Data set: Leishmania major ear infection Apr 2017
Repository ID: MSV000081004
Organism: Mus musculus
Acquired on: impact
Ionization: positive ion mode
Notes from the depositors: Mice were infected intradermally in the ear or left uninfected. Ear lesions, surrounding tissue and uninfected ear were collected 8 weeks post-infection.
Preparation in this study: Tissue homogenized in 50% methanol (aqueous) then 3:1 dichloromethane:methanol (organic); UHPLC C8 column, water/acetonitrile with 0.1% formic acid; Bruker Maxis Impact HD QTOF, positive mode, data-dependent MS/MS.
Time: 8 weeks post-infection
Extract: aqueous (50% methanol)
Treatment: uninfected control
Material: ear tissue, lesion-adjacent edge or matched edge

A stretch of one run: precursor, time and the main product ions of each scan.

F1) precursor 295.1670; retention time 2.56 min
MZ 295.1666 INT 35
MZ 293.1474 INT 4
MZ 140.0557 INT 6
MZ 139.0547 INT 100
MZ 131.0925 INT 5
MZ 123.1209 INT 10
MZ 121.0451 INT 89
MZ 105.0523 INT 5
MZ 95.1008 INT 4
MZ 95.0640 INT 12
MZ 93.0753 INT 9
MZ 93.0512 INT 22
MZ 86.9964 INT 6
MZ 79.0613 INT 11

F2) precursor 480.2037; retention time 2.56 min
MZ 189.0376 INT 26
MZ 143.0326 INT 12
MZ 142.0409 INT 12
MZ 130.0554 INT 17
MZ 120.0885 INT 17
MZ 116.0241 INT 16
MZ 114.0423 INT 13
MZ 86.9972 INT 58
MZ 86.1043 INT 21
MZ 86.0123 INT 26
MZ 85.0482 INT 11
MZ 85.0181 INT 34
MZ 84.0515 INT 100
MZ 76.0294 INT 11

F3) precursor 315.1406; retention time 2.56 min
MZ 226.0953 INT 23
MZ 198.0969 INT 9
MZ 180.0896 INT 18
MZ 178.0927 INT 11
MZ 171.0347 INT 13
MZ 170.0312 INT 100
MZ 142.0373 INT 30
MZ 138.0436 INT 14
MZ 125.0298 INT 7
MZ 124.0263 INT 21
MZ 112.0260 INT 29
MZ 103.0601 INT 9
MZ 93.0757 INT 8
MZ 84.0904 INT 10

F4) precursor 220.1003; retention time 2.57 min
MZ 220.1033 INT 24
MZ 208.9081 INT 11
MZ 185.0889 INT 14
MZ 144.0828 INT 18
MZ 138.1099 INT 13
MZ 130.0730 INT 19
MZ 108.0735 INT 11
MZ 108.0599 INT 14
MZ 105.0757 INT 100
MZ 104.0623 INT 11
MZ 103.0601 INT 32
MZ 91.0599 INT 29
MZ 81.0783 INT 13
MZ 79.0640 INT 38

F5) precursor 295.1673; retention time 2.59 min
MZ 295.1671 INT 51
MZ 222.1534 INT 18
MZ 220.1349 INT 7
MZ 184.0804 INT 9
MZ 159.0605 INT 7
MZ 139.0553 INT 100
MZ 123.1219 INT 7
MZ 121.0448 INT 82
MZ 95.0641 INT 12
MZ 93.0509 INT 20
MZ 91.0607 INT 8
MZ 86.0720 INT 7
MZ 81.0755 INT 13
MZ 79.0596 INT 7

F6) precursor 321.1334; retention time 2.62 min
MZ 321.1301 INT 100
MZ 281.0010 INT 24
MZ 258.0536 INT 16
MZ 244.0006 INT 25
MZ 235.0087 INT 23
MZ 225.9888 INT 18
MZ 218.0854 INT 17
MZ 217.0442 INT 17
MZ 181.0987 INT 17
MZ 164.0748 INT 17
MZ 97.1129 INT 19
MZ 84.0872 INT 23
MZ 80.0583 INT 17
MZ 77.0456 INT 16

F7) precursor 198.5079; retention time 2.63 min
MZ 193.9784 INT 25
MZ 193.0197 INT 26
MZ 186.9998 INT 66
MZ 177.0155 INT 27
MZ 176.9872 INT 51
MZ 174.9875 INT 100
MZ 173.0035 INT 95
MZ 164.0230 INT 28
MZ 163.9989 INT 44
MZ 158.9750 INT 28
MZ 156.9804 INT 22
MZ 142.9882 INT 22
MZ 125.0085 INT 31
MZ 106.9979 INT 25

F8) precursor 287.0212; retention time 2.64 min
MZ 287.0241 INT 5
MZ 238.9956 INT 4
MZ 156.0173 INT 21
MZ 132.0211 INT 5
MZ 130.0215 INT 5
MZ 110.0653 INT 5
MZ 108.0494 INT 43
MZ 105.0756 INT 5
MZ 97.0191 INT 7
MZ 93.0584 INT 10
MZ 92.0560 INT 100
MZ 91.9513 INT 4
MZ 84.0477 INT 5
MZ 80.0564 INT 8

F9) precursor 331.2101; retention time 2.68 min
MZ 331.2116 INT 100
MZ 268.1811 INT 15
MZ 208.9738 INT 13
MZ 184.9588 INT 20
MZ 139.0539 INT 19
MZ 137.0523 INT 17
MZ 132.1205 INT 16
MZ 129.1063 INT 14
MZ 103.0586 INT 14
MZ 95.0925 INT 21
MZ 95.0676 INT 17
MZ 86.1082 INT 18
MZ 85.0325 INT 25
MZ 81.0758 INT 24

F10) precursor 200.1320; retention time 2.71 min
MZ 194.9963 INT 39
MZ 194.9729 INT 31
MZ 176.9843 INT 100
MZ 174.9927 INT 96
MZ 165.0369 INT 43
MZ 164.0011 INT 31
MZ 158.9731 INT 80
MZ 157.0216 INT 27
MZ 153.0145 INT 31
MZ 135.0292 INT 28
MZ 129.0794 INT 27
MZ 125.0092 INT 47
MZ 118.9457 INT 28
MZ 110.0807 INT 27

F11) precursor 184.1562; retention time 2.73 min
MZ 174.9778 INT 17
MZ 172.9763 INT 13
MZ 161.9899 INT 9
MZ 156.1428 INT 100
MZ 151.9944 INT 9
MZ 142.9867 INT 9
MZ 136.9622 INT 10
MZ 134.1216 INT 12
MZ 133.9852 INT 10
MZ 118.9725 INT 9
MZ 102.0976 INT 13
MZ 101.0797 INT 11
MZ 94.0816 INT 9
MZ 85.0712 INT 43

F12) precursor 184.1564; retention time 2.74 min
MZ 184.1551 INT 7
MZ 172.0965 INT 7
MZ 156.1426 INT 100
MZ 155.0009 INT 9
MZ 138.9714 INT 7
MZ 133.9811 INT 9
MZ 121.9858 INT 7
MZ 105.0794 INT 9
MZ 100.0739 INT 8
MZ 97.9753 INT 12
MZ 85.0728 INT 65
MZ 84.0894 INT 7
MZ 81.0755 INT 9
MZ 79.0612 INT 22

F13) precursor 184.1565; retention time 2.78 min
MZ 184.1578 INT 58
MZ 167.1461 INT 24
MZ 162.0781 INT 27
MZ 156.1444 INT 100
MZ 142.9869 INT 23
MZ 133.9923 INT 30
MZ 125.0257 INT 31
MZ 116.9772 INT 34
MZ 104.0006 INT 25
MZ 97.0284 INT 33
MZ 91.0614 INT 29
MZ 85.0724 INT 42
MZ 81.0760 INT 28
MZ 79.0648 INT 27

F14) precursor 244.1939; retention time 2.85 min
MZ 226.1840 INT 100
MZ 205.1385 INT 21
MZ 198.1877 INT 25
MZ 180.1808 INT 35
MZ 173.1408 INT 23
MZ 163.1541 INT 27
MZ 109.1081 INT 25
MZ 107.0900 INT 28
MZ 105.0756 INT 31
MZ 97.1106 INT 23
MZ 95.0914 INT 52
MZ 93.0760 INT 22
MZ 86.0699 INT 21
MZ 81.0759 INT 51

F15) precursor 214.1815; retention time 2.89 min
MZ 192.0101 INT 16
MZ 144.0107 INT 20
MZ 138.9991 INT 21
MZ 133.0249 INT 18
MZ 105.0790 INT 17
MZ 102.9773 INT 30
MZ 97.0381 INT 21
MZ 95.0916 INT 41
MZ 95.0204 INT 25
MZ 91.0623 INT 25
MZ 84.9675 INT 100
MZ 81.0759 INT 47
MZ 79.0622 INT 37
MZ 79.0277 INT 43

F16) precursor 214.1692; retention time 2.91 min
MZ 144.0014 INT 27
MZ 142.9880 INT 17
MZ 117.0782 INT 22
MZ 109.1080 INT 28
MZ 102.9773 INT 18
MZ 95.0942 INT 29
MZ 93.0674 INT 17
MZ 88.9646 INT 16
MZ 84.9663 INT 100
MZ 79.0607 INT 30
MZ 79.0275 INT 81
MZ 77.0517 INT 19
MZ 77.0120 INT 24
MZ 76.0299 INT 16

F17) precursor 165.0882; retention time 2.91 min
MZ 149.0716 INT 7
MZ 142.9881 INT 7
MZ 123.1083 INT 9
MZ 118.0527 INT 8
MZ 110.0512 INT 6
MZ 109.0676 INT 6
MZ 103.0144 INT 11
MZ 102.9708 INT 11
MZ 97.0364 INT 8
MZ 95.0159 INT 15
MZ 93.0773 INT 6
MZ 84.9684 INT 100
MZ 81.0416 INT 7
MZ 79.0290 INT 7

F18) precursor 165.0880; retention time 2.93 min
MZ 137.0676 INT 9
MZ 133.9853 INT 8
MZ 106.0359 INT 18
MZ 105.9403 INT 8
MZ 104.0196 INT 8
MZ 103.0604 INT 9
MZ 102.9748 INT 28
MZ 101.0195 INT 11
MZ 96.0163 INT 9
MZ 95.0137 INT 24
MZ 86.0096 INT 10
MZ 85.0916 INT 8
MZ 84.9669 INT 100
MZ 77.0055 INT 10

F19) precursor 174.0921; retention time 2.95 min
MZ 151.0749 INT 46
MZ 150.0201 INT 14
MZ 141.0514 INT 14
MZ 133.9834 INT 16
MZ 122.0254 INT 26
MZ 112.0201 INT 16
MZ 111.1275 INT 15
MZ 102.0237 INT 14
MZ 99.0049 INT 16
MZ 95.0151 INT 100
MZ 92.9563 INT 14
MZ 86.0106 INT 49
MZ 84.9692 INT 18
MZ 80.9998 INT 19

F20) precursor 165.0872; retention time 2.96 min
MZ 151.9905 INT 6
MZ 148.0449 INT 6
MZ 134.8286 INT 5
MZ 133.9855 INT 6
MZ 130.0187 INT 9
MZ 120.9907 INT 15
MZ 120.0854 INT 6
MZ 115.9681 INT 9
MZ 107.0645 INT 6
MZ 100.0370 INT 10
MZ 99.9551 INT 5
MZ 95.0157 INT 20
MZ 84.9668 INT 100
MZ 79.0609 INT 8

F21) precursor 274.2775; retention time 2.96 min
MZ 274.2758 INT 100
MZ 256.2659 INT 11
MZ 234.9513 INT 18
MZ 230.9411 INT 6
MZ 187.0109 INT 7
MZ 185.0267 INT 7
MZ 171.0369 INT 7
MZ 120.9963 INT 9
MZ 110.0795 INT 6
MZ 106.0921 INT 8
MZ 102.9803 INT 6
MZ 88.0818 INT 19
MZ 84.9687 INT 7
MZ 79.0627 INT 16

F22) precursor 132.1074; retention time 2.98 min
MZ 127.0062 INT 9
MZ 116.9932 INT 9
MZ 115.9703 INT 9
MZ 113.9680 INT 10
MZ 107.0439 INT 18
MZ 104.0196 INT 10
MZ 103.0273 INT 16
MZ 99.0014 INT 11
MZ 98.0159 INT 31
MZ 97.0157 INT 13
MZ 86.1025 INT 100
MZ 86.0124 INT 12
MZ 79.0606 INT 7
MZ 79.0003 INT 13

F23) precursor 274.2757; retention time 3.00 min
MZ 274.2770 INT 100
MZ 256.2738 INT 12
MZ 234.9553 INT 10
MZ 216.9441 INT 9
MZ 209.1284 INT 11
MZ 198.9815 INT 9
MZ 173.0103 INT 13
MZ 157.0207 INT 9
MZ 150.9854 INT 9
MZ 149.0204 INT 12
MZ 148.0213 INT 10
MZ 132.9726 INT 12
MZ 105.0520 INT 12
MZ 97.0620 INT 9

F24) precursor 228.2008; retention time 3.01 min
MZ 228.1998 INT 16
MZ 193.1658 INT 11
MZ 175.1552 INT 15
MZ 133.1058 INT 9
MZ 124.0080 INT 11
MZ 123.1221 INT 13
MZ 109.1060 INT 26
MZ 96.0833 INT 11
MZ 95.0913 INT 100
MZ 95.0151 INT 10
MZ 93.0764 INT 31
MZ 91.0612 INT 16
MZ 85.0739 INT 12
MZ 81.0774 INT 66

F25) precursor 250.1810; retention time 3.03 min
MZ 250.1816 INT 100
MZ 195.0848 INT 18
MZ 186.9964 INT 23
MZ 163.0691 INT 28
MZ 147.0029 INT 16
MZ 145.0567 INT 16
MZ 132.9711 INT 18
MZ 125.0161 INT 18
MZ 117.0160 INT 16
MZ 115.0030 INT 22
MZ 97.0052 INT 15
MZ 93.0576 INT 15
MZ 79.0632 INT 23
MZ 79.0257 INT 26

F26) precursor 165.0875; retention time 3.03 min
MZ 158.0674 INT 10
MZ 151.0784 INT 14
MZ 130.9926 INT 8
MZ 125.9899 INT 8
MZ 121.1072 INT 16
MZ 120.0870 INT 9
MZ 116.0422 INT 11
MZ 107.0169 INT 14
MZ 96.0878 INT 15
MZ 95.0161 INT 23
MZ 91.0639 INT 14
MZ 84.9667 INT 100
MZ 82.0780 INT 8
MZ 81.0263 INT 10

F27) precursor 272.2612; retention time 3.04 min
MZ 262.1305 INT 20
MZ 255.2522 INT 20
MZ 254.2492 INT 100
MZ 236.2456 INT 18
MZ 232.9521 INT 19
MZ 224.2409 INT 74
MZ 121.0441 INT 19
MZ 109.1020 INT 18
MZ 105.0744 INT 30
MZ 96.0923 INT 30
MZ 82.0721 INT 31
MZ 81.0788 INT 34
MZ 81.0634 INT 25
MZ 79.0602 INT 26

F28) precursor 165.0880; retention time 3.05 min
MZ 159.0187 INT 7
MZ 154.0861 INT 8
MZ 151.0791 INT 17
MZ 142.9957 INT 7
MZ 142.0592 INT 7
MZ 133.0542 INT 7
MZ 122.0312 INT 8
MZ 120.0866 INT 18
MZ 103.0085 INT 7
MZ 102.9782 INT 22
MZ 95.0136 INT 18
MZ 87.0014 INT 7
MZ 86.0118 INT 16
MZ 84.9671 INT 100

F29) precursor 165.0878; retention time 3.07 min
MZ 163.0916 INT 11
MZ 151.0751 INT 12
MZ 135.0858 INT 10
MZ 127.0127 INT 10
MZ 125.0044 INT 14
MZ 120.0866 INT 13
MZ 114.9609 INT 12
MZ 102.9780 INT 41
MZ 98.9931 INT 11
MZ 95.0148 INT 28
MZ 86.0108 INT 11
MZ 84.9658 INT 100
MZ 79.0323 INT 12
MZ 77.0077 INT 10

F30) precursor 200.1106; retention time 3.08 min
MZ 200.1088 INT 47
MZ 193.9818 INT 14
MZ 185.0612 INT 16
MZ 176.9744 INT 23
MZ 164.0825 INT 14
MZ 158.9764 INT 22
MZ 133.0691 INT 15
MZ 110.0619 INT 32
MZ 109.0581 INT 100
MZ 108.0824 INT 14
MZ 108.0522 INT 23
MZ 107.0810 INT 46
MZ 106.0722 INT 38
MZ 97.0687 INT 15

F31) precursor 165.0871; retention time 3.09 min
MZ 163.0811 INT 10
MZ 125.9946 INT 9
MZ 124.0934 INT 12
MZ 120.9849 INT 9
MZ 120.0880 INT 13
MZ 118.0473 INT 7
MZ 116.9989 INT 8
MZ 113.0379 INT 10
MZ 107.0207 INT 7
MZ 102.9744 INT 12
MZ 102.0306 INT 9
MZ 95.0156 INT 28
MZ 86.0108 INT 36
MZ 84.9667 INT 100

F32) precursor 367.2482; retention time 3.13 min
MZ 367.2466 INT 100
MZ 365.2459 INT 23
MZ 232.9757 INT 24
MZ 223.0306 INT 25
MZ 216.9824 INT 39
MZ 184.0487 INT 24
MZ 177.1317 INT 22
MZ 143.1429 INT 22
MZ 110.9858 INT 34
MZ 105.0734 INT 22
MZ 91.0589 INT 21
MZ 85.0336 INT 24
MZ 81.0800 INT 27
MZ 79.0622 INT 25

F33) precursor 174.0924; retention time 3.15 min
MZ 156.9669 INT 8
MZ 151.0780 INT 11
MZ 150.0198 INT 6
MZ 134.9871 INT 12
MZ 130.1062 INT 6
MZ 122.0240 INT 14
MZ 120.0196 INT 6
MZ 119.0923 INT 9
MZ 116.9776 INT 9
MZ 104.0107 INT 8
MZ 102.0235 INT 6
MZ 95.0158 INT 100
MZ 86.0102 INT 26
MZ 77.0060 INT 14

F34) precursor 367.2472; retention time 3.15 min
MZ 367.2482 INT 54
MZ 365.2360 INT 24
MZ 241.0453 INT 18
MZ 225.0353 INT 11
MZ 216.9799 INT 16
MZ 203.0231 INT 11
MZ 175.1532 INT 14
MZ 147.1221 INT 15
MZ 136.0844 INT 12
MZ 129.0791 INT 15
MZ 105.0732 INT 24
MZ 85.0362 INT 100
MZ 83.0570 INT 20
MZ 81.0770 INT 14

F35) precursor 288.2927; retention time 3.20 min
MZ 270.2774 INT 59
MZ 265.0855 INT 55
MZ 240.2702 INT 100
MZ 217.1198 INT 95
MZ 158.0524 INT 44
MZ 125.0088 INT 57
MZ 122.0654 INT 48
MZ 121.0688 INT 39
MZ 104.1148 INT 48
MZ 95.0935 INT 46
MZ 86.1021 INT 95
MZ 83.0933 INT 54
MZ 81.0791 INT 100
MZ 79.0604 INT 54

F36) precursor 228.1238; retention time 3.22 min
MZ 226.1234 INT 19
MZ 218.0757 INT 20
MZ 217.1183 INT 100
MZ 217.0498 INT 19
MZ 212.0863 INT 7
MZ 209.1034 INT 31
MZ 200.0625 INT 7
MZ 199.0431 INT 9
MZ 195.0809 INT 8
MZ 194.0738 INT 69
MZ 192.0953 INT 11
MZ 181.0342 INT 9
MZ 176.0640 INT 41
MZ 158.0524 INT 26

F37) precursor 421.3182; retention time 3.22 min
MZ 421.3193 INT 4
MZ 395.2745 INT 3
MZ 394.2708 INT 8
MZ 377.2645 INT 23
MZ 376.2613 INT 100
MZ 358.2522 INT 3
MZ 302.1886 INT 15
MZ 293.1905 INT 8
MZ 292.2046 INT 19
MZ 275.1771 INT 8
MZ 218.1317 INT 6
MZ 209.1322 INT 15
MZ 208.1486 INT 7
MZ 125.0759 INT 12

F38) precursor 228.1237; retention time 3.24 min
MZ 226.1243 INT 11
MZ 218.0718 INT 22
MZ 217.1184 INT 95
MZ 217.0519 INT 14
MZ 209.1014 INT 10
MZ 202.0933 INT 8
MZ 200.0612 INT 8
MZ 199.0430 INT 12
MZ 194.0745 INT 100
MZ 192.0958 INT 16
MZ 181.0343 INT 7
MZ 176.0644 INT 65
MZ 158.0529 INT 30
MZ 140.0445 INT 7

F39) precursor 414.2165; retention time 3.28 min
MZ 414.2148 INT 14
MZ 368.8887 INT 3
MZ 366.1686 INT 4
MZ 348.1590 INT 4
MZ 120.0954 INT 15
MZ 119.0914 INT 100
MZ 119.0685 INT 10
MZ 117.0769 INT 9
MZ 107.0919 INT 23
MZ 105.0772 INT 8
MZ 103.0611 INT 9
MZ 91.0607 INT 19
MZ 85.0354 INT 14
MZ 79.0645 INT 3

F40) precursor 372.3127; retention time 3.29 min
MZ 372.3148 INT 22
MZ 313.2394 INT 7
MZ 302.1870 INT 12
MZ 293.1887 INT 7
MZ 292.2035 INT 24
MZ 275.1762 INT 10
MZ 218.1321 INT 11
MZ 209.1297 INT 22
MZ 208.1482 INT 15
MZ 126.0595 INT 7
MZ 125.0761 INT 25
MZ 95.0923 INT 5
MZ 85.0352 INT 100
MZ 84.0879 INT 7

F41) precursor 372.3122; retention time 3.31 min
MZ 372.3118 INT 30
MZ 302.1893 INT 30
MZ 293.1894 INT 16
MZ 292.2071 INT 45
MZ 275.1804 INT 23
MZ 268.2634 INT 10
MZ 259.1754 INT 9
MZ 218.1287 INT 14
MZ 209.1324 INT 19
MZ 208.1485 INT 12
MZ 191.1224 INT 12
MZ 126.0628 INT 9
MZ 91.0572 INT 9
MZ 85.0358 INT 100

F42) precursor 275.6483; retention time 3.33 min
MZ 261.2233 INT 32
MZ 240.0005 INT 27
MZ 234.9537 INT 28
MZ 190.9720 INT 27
MZ 184.0734 INT 48
MZ 172.9545 INT 32
MZ 133.0680 INT 40
MZ 104.1124 INT 37
MZ 95.0926 INT 54
MZ 93.0786 INT 52
MZ 91.0614 INT 25
MZ 86.1073 INT 33
MZ 81.0773 INT 100
MZ 79.0599 INT 37

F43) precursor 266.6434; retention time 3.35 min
MZ 247.0029 INT 15
MZ 216.9814 INT 65
MZ 198.9719 INT 24
MZ 190.9656 INT 96
MZ 184.0783 INT 56
MZ 180.9615 INT 19
MZ 172.9559 INT 100
MZ 154.9476 INT 63
MZ 136.9362 INT 41
MZ 125.0064 INT 42
MZ 107.0925 INT 18
MZ 104.1135 INT 94
MZ 86.1021 INT 62
MZ 83.0921 INT 15

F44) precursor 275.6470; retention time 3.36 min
MZ 261.2269 INT 22
MZ 190.9653 INT 37
MZ 184.0828 INT 25
MZ 136.9337 INT 27
MZ 125.0050 INT 25
MZ 118.9254 INT 21
MZ 107.0924 INT 28
MZ 105.0520 INT 27
MZ 95.0929 INT 20
MZ 93.0764 INT 79
MZ 91.0634 INT 20
MZ 86.1017 INT 21
MZ 81.0766 INT 100
MZ 79.0615 INT 84

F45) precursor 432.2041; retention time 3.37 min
MZ 432.2028 INT 100
MZ 413.2364 INT 4
MZ 396.2333 INT 4
MZ 390.2679 INT 3
MZ 374.2408 INT 4
MZ 218.1336 INT 3
MZ 198.9772 INT 5
MZ 184.0765 INT 4
MZ 135.0871 INT 3
MZ 131.0109 INT 4
MZ 125.0040 INT 4
MZ 119.0957 INT 3
MZ 110.9866 INT 4
MZ 105.0746 INT 4

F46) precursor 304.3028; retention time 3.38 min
MZ 304.3022 INT 18
MZ 213.2440 INT 1
MZ 212.2414 INT 13
MZ 198.9732 INT 2
MZ 190.9689 INT 1
MZ 172.9586 INT 1
MZ 136.9354 INT 1
MZ 104.1117 INT 1
MZ 97.1078 INT 1
MZ 92.0647 INT 8
MZ 91.0612 INT 100

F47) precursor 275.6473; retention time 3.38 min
MZ 252.9611 INT 26
MZ 243.2179 INT 32
MZ 234.9527 INT 48
MZ 198.9688 INT 25
MZ 190.9664 INT 37
MZ 184.0783 INT 65
MZ 154.9478 INT 87
MZ 149.0157 INT 33
MZ 136.9367 INT 62
MZ 95.0920 INT 57
MZ 95.0585 INT 41
MZ 83.0932 INT 24
MZ 81.0777 INT 100
MZ 79.0607 INT 61

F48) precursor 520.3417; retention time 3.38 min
MZ 520.3414 INT 9
MZ 458.2402 INT 1
MZ 185.0814 INT 3
MZ 184.0780 INT 100
MZ 166.0650 INT 1
MZ 143.0163 INT 2
MZ 125.0054 INT 47
MZ 104.1138 INT 7
MZ 98.9912 INT 6
MZ 87.1071 INT 2
MZ 86.1038 INT 40
MZ 83.0928 INT 1
MZ 81.0765 INT 3
MZ 79.0619 INT 2

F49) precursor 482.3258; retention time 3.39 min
MZ 482.3250 INT 22
MZ 480.3486 INT 8
MZ 480.3197 INT 4
MZ 338.2808 INT 5
MZ 258.1134 INT 5
MZ 185.0802 INT 8
MZ 184.0782 INT 100
MZ 166.0722 INT 3
MZ 125.0049 INT 67
MZ 105.1171 INT 4
MZ 104.1135 INT 51
MZ 98.9913 INT 16
MZ 86.1038 INT 50
MZ 81.0784 INT 8

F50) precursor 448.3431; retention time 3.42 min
MZ 448.3413 INT 32
MZ 144.1058 INT 14
MZ 129.0800 INT 5
MZ 117.0765 INT 6
MZ 105.0774 INT 8
MZ 104.1131 INT 5
MZ 95.0917 INT 9
MZ 93.0776 INT 12
MZ 91.0603 INT 16
MZ 86.1033 INT 6
MZ 86.0400 INT 7
MZ 85.0354 INT 100
MZ 81.0775 INT 16
MZ 79.0609 INT 16

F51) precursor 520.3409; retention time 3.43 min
MZ 520.3395 INT 13
MZ 337.2743 INT 2
MZ 258.1153 INT 2
MZ 185.0806 INT 6
MZ 184.0775 INT 100
MZ 143.0167 INT 2
MZ 125.0052 INT 50
MZ 105.1161 INT 2
MZ 104.1135 INT 37
MZ 98.9907 INT 8
MZ 95.0926 INT 3
MZ 87.1055 INT 2
MZ 86.1038 INT 60
MZ 81.0767 INT 5

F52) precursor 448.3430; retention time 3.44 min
MZ 448.3442 INT 55
MZ 311.2588 INT 5
MZ 147.1200 INT 5
MZ 144.1062 INT 7
MZ 119.0906 INT 4
MZ 107.0916 INT 8
MZ 95.0920 INT 7
MZ 93.0766 INT 10
MZ 91.0611 INT 14
MZ 86.0381 INT 6
MZ 85.0354 INT 100
MZ 84.0889 INT 5
MZ 81.0774 INT 14
MZ 79.0606 INT 18

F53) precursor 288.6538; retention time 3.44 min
MZ 240.1004 INT 28
MZ 228.9805 INT 33
MZ 216.9823 INT 35
MZ 190.9657 INT 87
MZ 184.0746 INT 51
MZ 172.9560 INT 84
MZ 154.9462 INT 57
MZ 136.9392 INT 45
MZ 125.0043 INT 42
MZ 118.9265 INT 34
MZ 104.1129 INT 100
MZ 102.9333 INT 20
MZ 93.0768 INT 18
MZ 86.1037 INT 60

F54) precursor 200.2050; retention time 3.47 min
MZ 200.2048 INT 100
MZ 176.9862 INT 6
MZ 165.0919 INT 2
MZ 156.0849 INT 3
MZ 130.9797 INT 2
MZ 130.1275 INT 9
MZ 116.1147 INT 4
MZ 102.1012 INT 8
MZ 102.0419 INT 3
MZ 93.0684 INT 3
MZ 92.0320 INT 3
MZ 90.0647 INT 3
MZ 88.0830 INT 15
MZ 75.0976 INT 3

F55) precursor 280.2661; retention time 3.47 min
MZ 190.9660 INT 43
MZ 184.0752 INT 49
MZ 172.9574 INT 53
MZ 154.9435 INT 31
MZ 136.9370 INT 63
MZ 125.0052 INT 30
MZ 105.0767 INT 42
MZ 104.1132 INT 53
MZ 95.0925 INT 82
MZ 91.0613 INT 38
MZ 86.1039 INT 42
MZ 83.0921 INT 40
MZ 81.0775 INT 100
MZ 79.0619 INT 67

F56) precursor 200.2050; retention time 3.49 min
MZ 200.2053 INT 100
MZ 176.9865 INT 13
MZ 176.9617 INT 4
MZ 175.9780 INT 10
MZ 165.1115 INT 5
MZ 162.0731 INT 5
MZ 161.1367 INT 4
MZ 158.9738 INT 8
MZ 102.0981 INT 22
MZ 95.0926 INT 5
MZ 88.0829 INT 8
MZ 83.0599 INT 4
MZ 81.0208 INT 5
MZ 79.0634 INT 8

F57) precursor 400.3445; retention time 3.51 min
MZ 400.3438 INT 23
MZ 398.2437 INT 100
MZ 341.2753 INT 3
MZ 239.2416 INT 2
MZ 190.9657 INT 2
MZ 184.0782 INT 2
MZ 172.9561 INT 2
MZ 154.9527 INT 2
MZ 144.1060 INT 2
MZ 104.1155 INT 3
MZ 86.0390 INT 5
MZ 85.0355 INT 68
MZ 84.0893 INT 3
MZ 84.0528 INT 2

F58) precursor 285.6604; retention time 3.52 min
MZ 277.1555 INT 17
MZ 216.9803 INT 27
MZ 198.9690 INT 33
MZ 190.9659 INT 100
MZ 184.0788 INT 83
MZ 172.9574 INT 55
MZ 154.9496 INT 35
MZ 149.0181 INT 32
MZ 136.9395 INT 50
MZ 125.0052 INT 28
MZ 118.9302 INT 18
MZ 104.1132 INT 91
MZ 98.9913 INT 16
MZ 86.1026 INT 76

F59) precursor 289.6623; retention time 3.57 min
MZ 199.9379 INT 25
MZ 190.9659 INT 35
MZ 184.0777 INT 51
MZ 172.9580 INT 34
MZ 154.9470 INT 55
MZ 136.9366 INT 39
MZ 131.0069 INT 47
MZ 125.0047 INT 29
MZ 118.9268 INT 23
MZ 104.1140 INT 100
MZ 102.0985 INT 22
MZ 91.0602 INT 24
MZ 86.1041 INT 39
MZ 81.0748 INT 26

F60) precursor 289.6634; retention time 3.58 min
MZ 217.9952 INT 20
MZ 216.9893 INT 22
MZ 210.9349 INT 23
MZ 198.9725 INT 22
MZ 190.9680 INT 47
MZ 184.0802 INT 66
MZ 172.9558 INT 26
MZ 154.9443 INT 94
MZ 136.9331 INT 43
MZ 131.0075 INT 25
MZ 105.1143 INT 31
MZ 104.1132 INT 100
MZ 98.9912 INT 21
MZ 86.1018 INT 53
